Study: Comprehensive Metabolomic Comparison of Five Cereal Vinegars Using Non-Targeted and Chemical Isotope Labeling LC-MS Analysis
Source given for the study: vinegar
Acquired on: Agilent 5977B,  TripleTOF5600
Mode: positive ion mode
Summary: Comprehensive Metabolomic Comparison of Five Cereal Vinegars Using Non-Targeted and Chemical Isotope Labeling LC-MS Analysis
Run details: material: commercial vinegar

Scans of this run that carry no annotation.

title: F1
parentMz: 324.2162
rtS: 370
mz: [57.074, 70.066, 71.951, 82.067, 85.025, 91.052, 115.058, 120.076, 149.021, 159.078, 175.107, 194.022, 201.045, 211.064, 261.064]
int: [14, 15, 12, 12, 4, 17, 20, 15, 100, 17, 12, 13, 13, 43, 29]

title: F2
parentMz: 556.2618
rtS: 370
mz: [70.066, 84.048, 86.094, 112.088, 148.061, 173.125, 173.136, 181.100, 199.073, 201.116, 209.087, 235.089, 250.159, 348.181, 363.242, 381.217, 391.199, 409.208, 409.229, 441.235, 492.258, 492.280, 556.254]
int: [26, 14, 18, 8, 40, 20, 46, 16, 11, 5, 31, 95, 6, 65, 15, 45, 8, 58, 16, 16, 17, 17, 100]

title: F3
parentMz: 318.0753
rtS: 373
mz: [55.938, 71.929, 72.087, 72.937, 73.949, 83.930, 86.097, 89.939, 100.930, 114.947, 115.960, 124.964, 130.059, 138.084, 142.982, 156.957, 157.132, 158.001, 171.982, 176.007, 183.072, 185.164, 225.018, 226.063, 282.045]
int: [18, 8, 12, 19, 8, 4, 18, 21, 5, 16, 16, 8, 16, 17, 37, 24, 18, 100, 19, 61, 13, 66, 43, 65, 24]

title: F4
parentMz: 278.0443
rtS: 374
mz: [55.936, 55.940, 56.945, 72.939, 86.096, 86.950, 87.961, 89.947, 97.929, 100.931, 102.948, 102.957, 103.054, 105.072, 114.947, 115.956, 116.968, 120.082, 131.008, 140.962, 140.995, 145.965, 157.967, 158.973, 159.010, 163.968, 163.986, 165.082, 176.076, 202.030, 232.031, 232.044]
int: [17, 23, 10, 68, 21, 12, 17, 17, 18, 18, 27, 7, 4, 5, 33, 100, 10, 10, 30, 11, 47, 88, 22, 45, 81, 17, 28, 23, 26, 44, 7, 7]

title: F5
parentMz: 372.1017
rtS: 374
mz: [70.061, 70.069, 73.048, 74.050, 86.097, 101.061, 110.070, 115.055, 116.059, 116.070, 129.056, 143.049, 162.058, 162.066, 167.054, 167.089, 176.078, 178.086, 178.099, 179.088, 191.997, 222.938, 249.985, 250.967, 251.969, 266.028, 267.000, 267.995, 281.051, 282.060, 326.130, 326.154, 355.113, 356.047, 356.076]
int: [3, 6, 31, 14, 3, 2, 3, 3, 4, 4, 10, 6, 7, 8, 3, 5, 5, 16, 5, 15, 3, 4, 12, 16, 47, 2, 58, 100, 2, 6, 9, 4, 5, 12, 29]

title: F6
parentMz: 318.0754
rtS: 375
mz: [55.937, 55.940, 67.059, 72.938, 73.946, 74.951, 86.094, 98.975, 105.075, 114.955, 115.052, 115.959, 126.942, 128.963, 142.974, 142.982, 157.135, 158.002, 170.046, 170.976, 171.975, 185.167, 185.998, 204.006, 212.118, 225.017, 226.063, 254.048, 255.116, 272.115, 300.111]
int: [13, 12, 3, 10, 7, 7, 31, 4, 4, 4, 17, 4, 4, 13, 5, 26, 20, 100, 15, 10, 15, 11, 21, 6, 8, 18, 47, 12, 6, 26, 20]

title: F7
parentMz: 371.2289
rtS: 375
mz: [55.058, 72.081, 73.049, 86.098, 101.064, 111.044, 115.056, 116.072, 127.088, 129.057, 133.010, 133.062, 143.048, 160.078, 161.060, 176.072, 178.085, 178.966, 190.998, 197.098, 201.123, 205.018, 206.999, 207.026, 222.936, 248.989, 250.966, 265.010, 265.027, 266.998, 268.977, 281.048, 284.999, 325.161, 339.030, 355.069]
int: [3, 2, 28, 5, 3, 5, 4, 2, 3, 8, 8, 3, 9, 4, 40, 9, 73, 8, 3, 3, 8, 2, 3, 6, 9, 20, 45, 5, 6, 100, 2, 19, 4, 2, 2, 33]

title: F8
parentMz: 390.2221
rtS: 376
mz: [58.069, 70.064, 72.085, 86.061, 131.086, 132.064, 132.099, 142.049, 159.077, 185.135, 213.123, 231.095, 231.131, 241.116, 259.138, 266.988, 268.995, 357.073, 372.102]
int: [6, 2, 23, 46, 2, 61, 3, 7, 7, 3, 17, 3, 100, 7, 19, 3, 5, 2, 4]

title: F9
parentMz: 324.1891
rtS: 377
mz: [91.052, 120.079, 149.023, 154.081, 201.040, 211.101, 279.092, 279.110, 306.110, 324.184]
int: [4, 8, 33, 5, 11, 78, 6, 13, 7, 100]

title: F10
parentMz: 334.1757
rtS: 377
mz: [84.083, 86.099, 91.053, 103.056, 120.081, 128.069, 130.068, 133.106, 135.090, 142.088, 156.032, 168.087, 184.113, 186.119, 186.128, 191.120, 197.127, 214.125, 225.122, 231.150, 241.127, 258.165, 259.137, 276.170, 286.146, 286.157, 334.172]
int: [44, 12, 24, 9, 50, 17, 6, 10, 5, 28, 8, 11, 9, 3, 6, 16, 9, 19, 24, 7, 13, 7, 90, 25, 42, 22, 100]

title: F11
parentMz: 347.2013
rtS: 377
mz: [55.058, 61.032, 72.083, 77.042, 85.027, 86.099, 87.098, 98.098, 116.067, 121.065, 131.001, 141.099, 143.077, 143.116, 144.096, 144.107, 145.050, 145.103, 146.051, 159.095, 171.113, 176.113, 198.092, 201.114, 201.129, 202.124, 212.096, 213.078, 216.120, 237.020, 241.086, 248.152, 255.116, 301.120, 302.210, 347.203]
int: [21, 11, 62, 21, 35, 51, 18, 9, 10, 31, 22, 34, 17, 40, 34, 17, 57, 100, 23, 18, 68, 25, 27, 20, 30, 34, 14, 28, 21, 15, 22, 7, 8, 33, 25, 18]

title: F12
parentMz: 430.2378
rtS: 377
mz: [70.066, 72.084, 84.083, 86.102, 93.044, 98.060, 110.072, 130.087, 130.095, 162.103, 165.067, 183.149, 188.089, 208.106, 229.150, 235.108, 244.092, 292.148, 302.173, 334.183, 343.210, 389.191]
int: [62, 7, 23, 33, 10, 30, 72, 93, 12, 7, 13, 21, 7, 22, 74, 16, 100, 26, 40, 9, 19, 71]

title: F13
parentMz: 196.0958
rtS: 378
mz: [67.940, 78.036, 80.053, 118.923, 124.039, 152.040]
int: [4, 43, 21, 19, 100, 3]

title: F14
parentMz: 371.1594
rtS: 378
mz: [72.085, 73.048, 86.101, 101.063, 115.053, 129.059, 132.077, 133.013, 133.066, 143.049, 144.099, 146.056, 149.046, 160.074, 161.058, 162.057, 163.061, 176.071, 178.085, 178.961, 201.127, 205.018, 206.992, 207.027, 209.094, 222.929, 222.946, 248.989, 250.967, 256.164, 265.024, 266.142, 266.998, 281.055, 355.066, 355.082]
int: [2, 18, 8, 3, 8, 5, 8, 4, 9, 22, 7, 3, 6, 6, 50, 2, 2, 15, 100, 7, 8, 2, 4, 4, 4, 5, 3, 13, 41, 2, 16, 3, 90, 17, 18, 8]

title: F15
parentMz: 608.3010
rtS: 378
mz: [110.072, 140.074, 145.027, 149.031, 163.094, 177.055, 179.093, 223.067, 223.146, 223.164, 259.126, 263.137, 277.132, 286.169, 287.116, 287.137, 295.136, 305.128, 309.094, 314.115, 323.128, 323.147, 408.224, 418.192, 418.202, 418.210, 418.220, 436.211, 476.106, 608.299]
int: [17, 6, 6, 4, 3, 34, 5, 2, 3, 8, 6, 4, 9, 4, 22, 4, 4, 38, 60, 8, 45, 29, 9, 7, 17, 21, 5, 75, 3, 100]

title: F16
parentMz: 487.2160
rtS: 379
mz: [70.065, 84.050, 86.095, 191.092, 192.889, 209.096, 211.056, 258.104, 259.099, 279.116, 279.139, 487.214]
int: [76, 26, 5, 10, 15, 10, 10, 11, 6, 35, 64, 100]

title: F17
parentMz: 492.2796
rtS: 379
mz: [86.096, 124.037, 152.029, 169.052, 201.055, 209.087, 333.241, 349.213, 349.241, 350.211, 377.221, 395.227, 408.247, 438.265, 492.286]
int: [5, 2, 5, 8, 6, 5, 4, 34, 6, 16, 2, 70, 11, 7, 100]

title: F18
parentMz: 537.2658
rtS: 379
mz: [72.083, 120.080, 129.104, 132.093, 147.068, 159.082, 177.052, 177.102, 205.105, 214.114, 216.097, 245.123, 249.996, 266.018, 279.139, 281.046, 281.059, 282.056, 286.164, 304.176, 348.136, 348.161, 415.021, 462.236, 504.109, 519.238, 520.142, 537.263]
int: [12, 32, 7, 7, 10, 8, 5, 11, 26, 3, 12, 13, 14, 3, 7, 10, 10, 24, 7, 11, 11, 15, 16, 9, 36, 41, 16, 100]

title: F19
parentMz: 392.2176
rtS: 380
mz: [65.040, 70.067, 86.095, 119.052, 121.028, 136.078, 147.045, 149.021, 150.025, 182.080, 183.139, 183.151, 211.137, 215.129, 228.060, 249.110, 260.096, 261.096, 279.129]
int: [3, 37, 13, 4, 3, 13, 4, 37, 23, 3, 5, 12, 3, 2, 2, 11, 3, 3, 100]

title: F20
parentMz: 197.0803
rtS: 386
mz: [51.024, 56.974, 65.041, 70.067, 72.083, 77.041, 79.056, 91.056, 98.060, 107.049, 108.021, 110.035, 119.050, 136.055, 137.064, 141.135, 147.044, 151.074, 151.093, 153.059, 154.072]
int: [3, 3, 26, 20, 6, 5, 8, 72, 3, 4, 5, 9, 16, 9, 3, 15, 100, 15, 5, 8, 5]

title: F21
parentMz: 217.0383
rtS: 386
mz: [55.059, 56.966, 56.971, 69.071, 71.050, 71.952, 83.052, 84.956, 84.962, 111.044, 125.029, 143.036, 148.025, 171.099, 175.036, 175.044]
int: [21, 53, 14, 23, 8, 32, 25, 17, 86, 20, 31, 100, 11, 12, 37, 12]

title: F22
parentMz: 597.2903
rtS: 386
mz: [70.067, 71.071, 84.045, 101.074, 129.065, 130.045, 136.075, 181.096, 197.132, 199.108, 207.121, 209.084, 209.094, 226.120, 227.101, 227.119, 229.155, 230.157, 240.103, 241.087, 241.105, 244.129, 245.112, 245.136, 271.120, 340.201, 356.023, 368.156, 369.149, 369.167, 373.173, 389.171, 389.191, 508.108, 579.288, 597.283]
int: [24, 4, 9, 5, 16, 9, 7, 8, 12, 7, 5, 7, 10, 27, 7, 5, 51, 31, 5, 10, 9, 37, 100, 6, 4, 4, 6, 11, 14, 5, 39, 8, 15, 7, 6, 49]

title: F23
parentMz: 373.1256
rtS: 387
mz: [70.069, 73.045, 73.051, 75.042, 116.076, 134.062, 174.966, 176.037, 194.996, 209.025, 222.934, 233.159, 242.106, 246.073, 250.111, 250.958, 250.994, 251.976, 252.968, 266.987, 267.012, 267.029, 268.981, 269.000, 272.066, 283.042, 283.058, 357.056, 357.067, 373.129]
int: [5, 1, 1, 2, 1, 1, 1, 2, 1, 3, 2, 1, 5, 2, 3, 10, 2, 1, 11, 2, 5, 2, 3, 20, 3, 7, 3, 4, 8, 100]

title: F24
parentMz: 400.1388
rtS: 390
mz: [72.081, 119.049, 160.107, 172.110, 174.090, 176.101, 186.091, 201.078, 216.104, 219.085, 220.100, 244.097, 382.128]
int: [2, 2, 2, 2, 7, 2, 4, 3, 12, 3, 7, 100, 2]

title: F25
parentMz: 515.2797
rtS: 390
mz: [72.088, 87.060, 141.090, 159.115, 187.100, 214.120, 242.083, 301.151, 301.171, 328.091, 356.015, 372.218, 372.240, 382.211, 400.216, 515.281]
int: [4, 16, 15, 60, 37, 94, 13, 51, 29, 30, 16, 24, 16, 33, 100, 76]

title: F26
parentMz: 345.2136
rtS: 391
mz: [55.057, 70.067, 72.082, 86.098, 87.058, 115.048, 129.099, 131.003, 132.105, 137.058, 146.035, 156.079, 159.048, 186.128, 193.073, 202.089, 213.059, 214.118, 214.126, 231.162, 281.163, 285.097, 285.115, 300.117, 327.171]
int: [11, 8, 100, 7, 11, 4, 7, 3, 6, 17, 4, 7, 3, 13, 2, 2, 5, 12, 9, 14, 3, 4, 3, 6, 6]

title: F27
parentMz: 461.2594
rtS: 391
mz: [86.099, 128.106, 148.058, 173.131, 201.107, 201.117, 201.132, 261.149, 314.194, 314.208, 443.157, 443.254]
int: [57, 10, 5, 58, 3, 21, 13, 100, 7, 19, 9, 13]

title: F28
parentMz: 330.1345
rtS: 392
mz: [70.064, 72.083, 81.071, 88.080, 98.985, 120.085, 121.029, 130.086, 131.071, 136.078, 136.108, 146.030, 149.090, 164.072, 164.109, 167.077, 174.059, 192.100, 196.084, 207.071, 216.099, 223.062, 226.115, 238.079, 238.086, 238.097, 254.081, 265.086, 294.082, 312.170]
int: [8, 8, 5, 7, 17, 4, 9, 6, 13, 10, 2, 9, 17, 5, 13, 10, 7, 100, 21, 8, 22, 11, 3, 3, 19, 11, 12, 12, 22, 10]

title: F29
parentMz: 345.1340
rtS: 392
mz: [55.058, 71.070, 72.082, 77.043, 86.098, 94.040, 113.114, 115.047, 122.040, 124.081, 129.100, 129.112, 132.107, 137.059, 172.063, 178.074, 179.084, 181.057, 182.062, 183.077, 186.125, 194.072, 199.077, 202.080, 214.126, 267.108, 294.086]
int: [18, 2, 100, 4, 24, 6, 3, 19, 3, 6, 2, 5, 5, 31, 4, 6, 8, 10, 6, 3, 12, 6, 4, 6, 11, 7, 7]

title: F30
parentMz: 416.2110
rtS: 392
mz: [70.067, 74.063, 84.046, 91.052, 128.057, 136.074, 137.080, 139.083, 146.054, 147.045, 148.067, 158.096, 162.101, 169.083, 171.109, 174.088, 186.090, 199.114, 202.096, 204.094, 209.101, 235.124, 237.118, 253.163, 254.135, 286.110]
int: [46, 7, 12, 22, 3, 100, 24, 3, 16, 13, 16, 10, 10, 10, 14, 27, 37, 15, 23, 11, 4, 18, 29, 13, 17, 14]

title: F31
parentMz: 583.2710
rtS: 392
mz: [70.068, 197.130, 199.117, 227.102, 234.129, 245.113, 325.098, 325.109, 339.156, 359.150, 370.101, 437.212, 566.219, 566.256]
int: [17, 6, 12, 11, 3, 100, 16, 9, 6, 2, 6, 9, 5, 10]

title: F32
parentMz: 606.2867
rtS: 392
mz: [60.047, 70.068, 101.073, 105.064, 120.080, 166.093, 176.084, 181.059, 181.101, 182.084, 199.074, 208.111, 209.087, 216.096, 216.105, 221.098, 226.124, 233.125, 249.097, 263.139, 279.139, 299.124, 327.130, 328.178, 335.136, 344.153, 373.191, 378.141, 391.186, 391.208, 441.226, 463.210, 463.233, 491.216, 588.273, 606.284]
int: [4, 6, 6, 7, 6, 5, 2, 14, 8, 5, 6, 3, 2, 21, 5, 15, 2, 8, 14, 33, 26, 4, 10, 3, 4, 40, 21, 23, 9, 9, 8, 3, 5, 31, 2, 100]

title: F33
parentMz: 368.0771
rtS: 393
mz: [86.096, 126.056, 132.011, 137.061, 142.070, 149.026, 174.025, 182.063, 183.113, 187.086, 194.098, 200.077, 248.102, 303.116]
int: [100, 7, 10, 9, 17, 8, 27, 12, 16, 3, 6, 9, 14, 11]

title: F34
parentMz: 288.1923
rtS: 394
mz: [53.046, 55.058, 57.061, 72.083, 86.098, 129.103, 132.102, 143.118, 157.099, 171.113, 189.124, 200.109, 243.170]
int: [3, 27, 2, 100, 35, 7, 30, 30, 12, 5, 38, 5, 4]

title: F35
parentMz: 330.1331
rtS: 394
mz: [67.055, 70.063, 72.083, 107.088, 110.067, 118.036, 121.029, 136.077, 145.025, 146.037, 177.054, 183.038, 183.069, 192.101, 238.082, 264.064, 266.026, 312.139, 330.133]
int: [2, 12, 29, 9, 12, 12, 25, 10, 20, 14, 11, 8, 4, 100, 26, 18, 18, 20, 31]

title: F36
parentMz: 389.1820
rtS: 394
mz: [73.049, 130.047, 130.061, 132.078, 138.055, 143.074, 144.080, 154.061, 155.012, 156.077, 158.095, 168.082, 169.059, 169.067, 170.056, 170.095, 171.094, 184.085, 185.111, 193.070, 196.077, 207.030, 214.083, 215.064, 221.074, 223.136, 235.071, 251.146, 251.964, 257.078, 257.092, 266.992, 267.998, 270.131, 285.013, 356.064]
int: [14, 17, 23, 7, 17, 48, 60, 16, 10, 10, 100, 35, 11, 8, 14, 14, 34, 8, 55, 17, 41, 33, 20, 12, 6, 19, 6, 10, 21, 13, 13, 7, 20, 15, 11, 57]

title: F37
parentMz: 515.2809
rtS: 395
mz: [86.094, 114.086, 127.084, 159.108, 169.093, 186.124, 187.101, 197.126, 214.117, 226.121, 227.102, 301.134, 301.149, 325.079, 355.229, 372.225, 400.219, 470.294]
int: [3, 11, 8, 78, 9, 5, 18, 9, 20, 15, 10, 17, 52, 27, 19, 45, 100, 7]

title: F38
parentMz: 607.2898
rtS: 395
mz: [70.067, 70.072, 72.081, 166.087, 182.098, 216.102, 217.108, 221.108, 249.091, 250.105, 263.145, 264.150, 279.125, 280.140, 327.124, 327.145, 378.128, 411.127, 607.282]
int: [4, 1, 4, 11, 8, 4, 4, 4, 26, 7, 29, 7, 10, 22, 8, 8, 14, 3, 100]

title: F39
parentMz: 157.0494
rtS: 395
mz: [55.022, 65.041, 68.024, 69.037, 70.944, 83.046, 142.024, 157.047]
int: [14, 7, 3, 18, 4, 10, 62, 100]

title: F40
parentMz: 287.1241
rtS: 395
mz: [69.046, 69.073, 70.030, 70.066, 72.086, 86.098, 96.082, 98.095, 110.025, 111.056, 125.032, 125.100, 142.091, 143.047, 144.100, 153.031, 154.088, 157.057, 171.033, 171.112, 173.054, 181.098, 185.055, 194.990, 195.005, 195.078, 199.107, 200.108, 201.114, 223.103, 225.117, 227.092, 227.106, 241.119, 241.137, 269.112]
int: [3, 5, 4, 5, 2, 5, 3, 6, 6, 10, 4, 5, 3, 33, 12, 4, 3, 9, 3, 10, 4, 8, 11, 3, 6, 3, 100, 4, 3, 4, 7, 2, 2, 3, 2, 21]
